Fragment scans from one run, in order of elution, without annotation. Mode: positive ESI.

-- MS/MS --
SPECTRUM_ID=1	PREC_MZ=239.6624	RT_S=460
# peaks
218.1346   999
225.1447   714
204.1187   677
196.1032   333
226.1496   240
189.1015   214
175.0852   195
217.1272   147
174.0761   138
178.9777   136
137.0674   134
140.0963   130
151.0873   128
137.9642   125
165.1017   121
190.0975   104
143.0699   95

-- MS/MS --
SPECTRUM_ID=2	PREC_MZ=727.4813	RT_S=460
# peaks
727.4829   999
557.3627   157
558.3751   129
499.3277   118
571.3845   96
555.8345   62
554.8368   59
411.2905   54
725.4382   54
225.1626   51
237.1693   50
686.1790   50
182.1070   49
276.3452   49
145.0757   48
486.2709   48
548.3225   48
385.7215   47
559.3767   45
725.5159   45
111.0777   44
563.8208   44
696.4644   44
562.8232   42
573.3902   40
391.2503   39
465.3148   39
724.4857   39

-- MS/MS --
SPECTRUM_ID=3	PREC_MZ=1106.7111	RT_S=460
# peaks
1106.7139   999
412.2816   152
569.8619   135
750.5250   86
1101.7198   81
1102.7327   80
186.1147   78
156.1041   74
554.8396   72
1104.7643   68
168.1017   66
580.4077   65
555.3401   61
1086.7445   57
749.5161   54
523.3715   53
675.4044   52
745.1695   51
375.2088   46
961.8394   45
1084.7158   42
299.1889   41
572.3090   41
1085.7385   41
398.2615   41
413.2821   39
565.3563   39
296.1908   37

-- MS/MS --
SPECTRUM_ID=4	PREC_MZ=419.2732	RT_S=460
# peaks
419.2756   999
121.1007   112
291.9870   91
205.2039   72
244.0922   71
169.0835   68
275.1266   67
272.0047   54
293.1326   46
383.3289   45

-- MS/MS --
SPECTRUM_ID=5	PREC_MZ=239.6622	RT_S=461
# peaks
218.1351   999
225.1438   604
204.1189   533
151.0887   161
154.1104   114
129.0606   109
119.9915   107
182.0888   104
175.9918   100
132.0785   95
190.1009   92
150.0787   91
218.2101   91
201.1869   89
226.1469   87
149.0605   84
179.1060   77
143.0743   75
165.1019   75
203.1142   74
230.0897   69
181.0888   67

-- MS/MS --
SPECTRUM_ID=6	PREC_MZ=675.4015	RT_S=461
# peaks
675.4062   999
247.2027   129
673.3946   129
137.0990   101
169.1173   92
309.1956   88
133.0866   85
174.1313   85
195.0647   84
309.7095   82
193.1418   80
198.1574   76
147.1240   75
219.1365   75
132.9279   74
419.1691   73
626.2438   73
641.2690   70
225.1446   68
661.4817   62
312.1206   60
452.2845   59
155.0956   57
609.4539   56
147.0794   54
149.1024   51
481.3321   48

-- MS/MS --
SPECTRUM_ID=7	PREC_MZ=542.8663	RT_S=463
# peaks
227.1744   999
486.3354   981
529.3813   934
409.2831   892
168.1029   850
283.2020   672
128.1066   648
247.2027   606
281.1897   553
225.1639   529
541.3331   529
142.0872   505
122.0700   446
342.7248   434
156.0988   422
228.1738   399
315.1865   380
338.2391   380
360.7352   369
185.1324   363
487.3399   363
121.0613   357
191.1485   345
479.8150   345
489.3635   345
497.2971   345
62.0566   339
490.3173   339

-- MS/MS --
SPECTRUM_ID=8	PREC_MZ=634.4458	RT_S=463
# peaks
425.3405   999
634.4514   992
443.3534   648
426.3427   496
175.0603   446
444.3543   439
617.4188   415
133.1013   314
461.3683   307
243.1269   283
111.0787   277
493.2820   277
618.4277   270
257.1885   260
225.1687   253
291.2311   250
365.3162   223
247.2065   219
207.1201   216
572.3930   209
487.5042   206
632.2178   206
632.3555   206
137.0990   203
471.3100   203
184.1228   199
115.0388   196
147.0831   192

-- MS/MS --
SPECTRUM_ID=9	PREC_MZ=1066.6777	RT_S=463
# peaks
409.2814   999
156.1019   782
549.3638   499
281.1853   483
283.2007   440
662.4495   382
563.3790   380
128.1071   377
168.1006   369
296.1971   321
676.4639   319
1066.6859   313
451.3280   255
775.5309   251
312.2274   241
395.2650   232
225.1593   223
550.3681   220
410.2814   212
578.3935   201
338.2440   197
142.0866   170
437.3143   164
776.5336   162
522.3671   160
564.3752   153
398.2657   150
227.1744   143

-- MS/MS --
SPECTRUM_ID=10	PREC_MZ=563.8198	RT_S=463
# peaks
412.2789   999
563.8240   626
561.8490   516
186.1114   416
211.1470   343
413.2842   296
168.1022   182
561.3900   166
464.2984   158
413.3462   139
158.1215   137
293.1758   133
114.0884   132
338.2408   130
183.1492   127
156.1010   117
159.1192   117
317.6736   113
339.2508   111
522.3649   111
169.1065   106
331.6744   104
409.2831   100
324.1757   97
372.2227   97
523.3080   95
187.1208   94
414.2767   94

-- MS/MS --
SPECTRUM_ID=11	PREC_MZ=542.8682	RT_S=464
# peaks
529.3701   999
227.1760   956
142.0877   830
283.2028   771
542.8714   759
486.3349   633
281.1933   566
185.1295   511
186.1118   456
168.1020   429
183.1491   425
114.0910   381
156.0982   374
536.3586   374
291.2281   358
463.2919   338
483.3051   330
133.0830   326
128.1065   322
228.1810   319
165.0918   311
297.2155   311
292.2387   287
235.1325   263
412.2774   263
181.1368   244
211.1440   240
454.2992   240

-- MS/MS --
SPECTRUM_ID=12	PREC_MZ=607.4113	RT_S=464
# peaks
607.4193   999
605.2357   199
217.1566   117
605.4281   111
604.3977   98
583.2788   85
209.1545   74
409.2000   73
390.2032   71
415.2610   71
155.0686   69
587.3928   69
191.1430   68
557.8358   59
156.1064   57
481.1299   54
589.1708   51
441.2955   48
591.2077   48
422.3725   47
605.3177   45

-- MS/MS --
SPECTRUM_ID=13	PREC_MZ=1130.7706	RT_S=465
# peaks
412.2815   999
606.4233   253
186.1136   240
749.5167   229
299.1940   206
413.2836   190
719.5077   163
750.5085   125
933.6450   113
414.2909   104
720.5121   86
1130.7803   84
607.4266   72
1127.7427   71
1116.7610   71
156.1048   69
168.1035   61
1128.6356   60
609.4393   57
522.3633   56
225.1552   54
525.3653   53
554.8182   52
296.1990   49
1126.7384   49
622.4155   47
396.2411   47
593.3449   46

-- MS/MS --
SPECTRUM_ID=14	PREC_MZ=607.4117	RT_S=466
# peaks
607.4184   999
605.4185   205
605.2383   97
540.4160   88
374.1620   82
313.2793   81
533.7971   81
284.1646   80
555.3377   74
575.3216   70
442.2926   67
604.2172   67
412.2778   64
550.2692   60
537.2604   58
169.1197   54
510.2705   54

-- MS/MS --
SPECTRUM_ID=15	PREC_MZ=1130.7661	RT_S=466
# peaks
412.2800   999
749.5206   280
413.2861   262
606.4232   235
750.5190   212
186.1140   210
607.4257   194
719.5140   173
1130.7698   139
338.2404   121
933.6343   112
156.1006   112
281.1886   109
409.2760   93
935.6368   81
584.8787   80
299.1958   75
1127.7542   75
720.5092   71
721.5095   71
1126.7493   68
523.3444   63
410.2830   61
934.6345   60
211.1404   58
585.8720   58
751.5264   58
1128.7700   58

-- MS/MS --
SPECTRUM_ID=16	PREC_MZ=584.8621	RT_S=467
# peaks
584.8673   999
535.3472   312
534.8413   219
293.1847   198
535.8333   151
575.8719   142
583.2424   120
497.3098   117
217.1531   111
215.1333   106
186.1098   105
493.3153   105
338.2513   100
538.2249   100
581.8772   99
492.2983   93
536.3318   93
548.8306   92
293.1608   87
379.7222   87
554.5905   87
415.7664   83
554.7583   80
581.2430   80
385.2254   78
365.7298   72
435.7734   72
583.2802   69

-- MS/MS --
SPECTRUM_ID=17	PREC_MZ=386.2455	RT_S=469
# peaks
386.2511   999
240.1619   106
250.1481   92
371.2447   91
213.1118   90
384.3339   79
355.1909   77
143.0848   64
287.6905   64
187.1033   62
163.1103   58
364.2062   54
115.0878   52
257.1271   51
173.0122   49
289.1440   45
341.2166   45
105.0678   42
149.1251   41

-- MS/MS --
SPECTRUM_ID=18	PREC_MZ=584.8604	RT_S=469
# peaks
584.8636   999
534.8426   382
535.3383   229
415.7556   159
535.8430   144
435.7711   133
492.8101   128
549.3402   124
447.0583   109
186.1117   101
370.7076   96
392.7176   96
285.0585   95
379.2287   93
395.2322   90
489.1700   90
293.1700   87
380.2400   87
536.3226   87
548.8371   87
566.8253   87
195.1397   86
346.2037   86
352.3646   86
415.2655   86
564.4196   86
567.3652   86
193.0975   85

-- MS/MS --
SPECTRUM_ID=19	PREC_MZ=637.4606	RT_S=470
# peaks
493.2874   999
635.4489   990
175.0564   839
425.3419   820
146.1198   740
634.4462   731
293.1915   722
618.4249   616
520.0375   598
311.1707   553
520.8587   535
275.2026   526
564.4042   518
242.2037   508
634.3546   500
613.8527   473
361.2127   455
617.2709   437
169.1280   428
163.1068   419
195.1280   366
443.3534   357
277.1852   348
393.2796   348

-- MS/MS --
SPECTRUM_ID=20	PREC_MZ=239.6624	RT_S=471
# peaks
218.1352   999
204.1192   534
225.1443   486
165.1044   173
203.1131   137
196.1048   136
151.0888   97
189.0979   90
157.0877   66
143.0726   59
181.0885   54
182.0918   53
137.0723   44
154.1111   42
140.0976   34
190.1042   30
226.1501   29
129.0604   27
171.1052   26
236.1309   25
195.1034   24
150.0795   24
167.0748   23
136.0648   23
219.1377   22

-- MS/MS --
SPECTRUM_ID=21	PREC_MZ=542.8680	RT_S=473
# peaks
542.8732   999
227.1747   544
486.3286   395
142.0864   312
338.2436   278
283.2028   277
185.1288   275
211.1425   267
168.1016   225
183.1511   225
486.8314   216
312.2279   150
114.0919   147
128.1054   134
228.1777   125
156.1025   116
186.1141   106
225.1602   106
281.1855   103
409.2801   100
412.2811   93
296.1970   91
465.3133   87
284.2038   87
143.0852   83
522.3743   82
451.3106   78
242.1397   74

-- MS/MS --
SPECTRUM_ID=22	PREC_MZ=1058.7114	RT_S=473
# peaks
1058.7175   999
395.2645   329
282.1777   297
551.3791   276
298.2099   270
267.1730   187
183.1106   186
552.3814   184
296.1967   175
398.2708   145
213.1553   136
665.4685   129
168.1023   127
409.2827   119
396.2708   116
293.1837   115
114.0579   113
664.4626   113
142.0876   106
285.2176   106
508.3351   102
326.2149   98
561.8410   96
562.3456   96
777.5557   91
566.3969   90
946.6634   77
1055.7562   74

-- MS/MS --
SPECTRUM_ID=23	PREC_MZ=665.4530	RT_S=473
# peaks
665.4611   999
645.2028   220
201.1249   112
643.2040   110
547.1667   105
663.4681   105
537.2383   100
633.8318   98
522.1881   92
511.3346   89
608.3272   89
436.1878   81
608.1408   81
190.0887   80
644.2130   71
663.4255   68
663.2439   67
464.3405   64
579.1877   63
662.4512   61
625.2065   60
633.4435   57
189.0756   54

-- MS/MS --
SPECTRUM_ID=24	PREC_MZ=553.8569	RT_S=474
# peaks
551.3551   999
553.8629   882
552.2691   204
551.2618   189
168.1018   149
140.1051   117
543.3821   117
505.8266   113
227.1695   105
497.3258   96
398.2622   86
542.8643   84
253.1924   82
281.1795   81
283.1967   81
338.2418   80
540.8305   80
133.0922   79
406.7696   79
490.8062   79
211.1485   78
143.1158   77
487.3110   74
156.0732   72
507.2366   71
455.2180   70
535.2479   70
350.2100   69

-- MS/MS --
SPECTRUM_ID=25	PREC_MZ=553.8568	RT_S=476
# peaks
553.8614   999
551.3566   552
552.3545   349
551.2653   345
552.2715   100
398.2547   94
507.2394   92
497.3139   82
542.9015   73
409.2947   67
293.1813   62
440.7825   57
140.1025   57
498.3280   55
509.2598   54
542.8614   53
136.0809   52
211.1447   51
114.0871   49
535.2631   49
168.1019   48
412.2790   47
539.4038   47
540.8397   47
461.8206   45
425.7996   44
338.2415   43
399.7509   43

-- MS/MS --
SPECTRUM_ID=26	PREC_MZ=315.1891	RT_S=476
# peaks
315.1918   999
313.1913   125
173.0334   79
284.1393   77
276.1702   75
95.0880   72
137.1339   71
275.1597   71
307.1549   47

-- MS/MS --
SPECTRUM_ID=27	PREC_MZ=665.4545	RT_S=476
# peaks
665.4597   999
663.4597   153
330.1834   67
231.1058   66
548.8353   65
558.5223   65
559.3875   61
211.0889   60
478.2046   60
441.2878   59
284.1749   51
441.3452   46
358.1894   44
511.3264   44
643.1828   43

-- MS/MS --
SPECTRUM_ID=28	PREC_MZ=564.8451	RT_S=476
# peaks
561.8465   999
562.3484   863
412.2803   608
562.8486   538
186.1127   474
564.8506   159
338.2431   151
413.2828   120
168.1030   116
211.1432   115
158.1163   111
187.1130   83
281.1863   78
312.2258   73
371.7317   67
183.1485   67
156.1002   56
522.3609   53
114.0890   52
385.2365   52
296.1976   52
293.1759   50
227.1774   50
142.0840   48
128.1059   44
299.1955   43
410.2774   40
421.7502   39

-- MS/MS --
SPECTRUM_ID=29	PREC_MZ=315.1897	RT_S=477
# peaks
315.1913   999
117.0717   63
149.0237   59
313.1382   43

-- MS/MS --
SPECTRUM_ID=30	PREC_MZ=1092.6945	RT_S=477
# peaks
1092.7034   999
1087.7451   310
561.8475   307
562.3456   230
553.8557   201
554.3564   180
630.4478   168
549.3336   165
548.8387   160
1090.7158   145
168.0993   140
562.8433   131
377.2495   119
312.2286   117
469.3619   115
1088.7380   104
554.8533   95
555.3391   95
1089.7445   94
171.1391   88
199.1720   85
631.4539   85
281.1829   83
493.2807   83
961.6299   82
494.2751   79
565.3842   79
549.8439   78

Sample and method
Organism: Cyanobacteria
MS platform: maXis
Preparation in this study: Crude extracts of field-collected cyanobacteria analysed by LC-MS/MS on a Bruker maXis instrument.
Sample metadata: method: maXis LC-MS/MS; material: field-collected marine cyanobacteria crude extract
Study: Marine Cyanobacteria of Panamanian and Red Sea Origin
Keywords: cyanobacteria
